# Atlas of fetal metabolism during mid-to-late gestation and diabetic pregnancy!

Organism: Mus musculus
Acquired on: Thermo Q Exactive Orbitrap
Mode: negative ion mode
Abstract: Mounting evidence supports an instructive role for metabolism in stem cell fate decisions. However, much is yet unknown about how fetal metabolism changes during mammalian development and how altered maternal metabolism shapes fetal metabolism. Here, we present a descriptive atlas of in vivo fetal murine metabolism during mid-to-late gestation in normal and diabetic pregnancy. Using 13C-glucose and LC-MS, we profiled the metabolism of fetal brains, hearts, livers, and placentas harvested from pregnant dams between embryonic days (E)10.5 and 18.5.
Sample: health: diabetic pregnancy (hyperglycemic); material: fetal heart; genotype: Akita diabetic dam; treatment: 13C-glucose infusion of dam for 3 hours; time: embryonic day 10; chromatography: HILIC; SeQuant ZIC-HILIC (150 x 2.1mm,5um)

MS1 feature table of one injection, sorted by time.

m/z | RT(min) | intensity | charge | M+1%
277.144 | 1.65 | 4.8e5 | - | -
281.176 | 1.65 | 4.5e5 | - | -
305.196 | 1.65 | 4.1e5 | - | -
223.027 | 1.65 | 3.9e5 | - | -
91.039 | 1.65 | 3.9e5 | - | -
343.248 | 1.65 | 3.8e5 | - | -
314.306 | 1.65 | 3.4e5 | - | -
399.144 | 1.69 | 5.1e5 | - | -
85.028 | 1.69 | 4.8e5 | - | -
327.217 | 1.69 | 4.7e5 | - | -
865.294 | 1.69 | 4.6e5 | - | -
196.133 | 1.69 | 3.6e5 | - | -
489.138 | 1.69 | 3.5e5 | - | -
156.114 | 1.69 | 3.4e5 | - | -
299.186 | 1.74 | 4.4e5 | - | -
182.117 | 1.74 | 3.5e5 | - | -
181.086 | 1.74 | 2.8e5 | - | -
273.134 | 1.78 | 5.3e5 | - | -
369.311 | 1.78 | 4.8e5 | - | -
226.180 | 1.78 | 3.3e5 | - | -
184.133 | 1.78 | 3.1e5 | - | -
166.992 | 1.78 | 3.1e5 | - | -
344.243 | 1.78 | 2.2e5 | - | -
247.155 | 1.83 | 5.0e5 | - | -
102.055 | 1.83 | 3.4e5 | - | -
317.159 | 1.83 | 2.8e5 | - | -
209.117 | 1.83 | 2.8e5 | - | -
271.118 | 1.83 | 2.8e5 | - | -
288.940 | 1.83 | 2.5e5 | - | -
285.170 | 1.83 | 2.4e5 | - | -
195.029 | 1.87 | 4.8e5 | - | -
257.138 | 1.87 | 4.7e5 | - | -
241.107 | 1.87 | 3.9e5 | - | -
195.101 | 1.87 | 3.7e5 | - | -
229.107 | 1.87 | 2.7e5 | - | -
215.091 | 1.92 | 5.3e5 | - | -
149.059 | 1.92 | 5.2e5 | - | -
179.034 | 1.92 | 5.1e5 | - | -
281.102 | 1.92 | 4.9e5 | - | -
301.120 | 1.92 | 4.7e5 | - | -
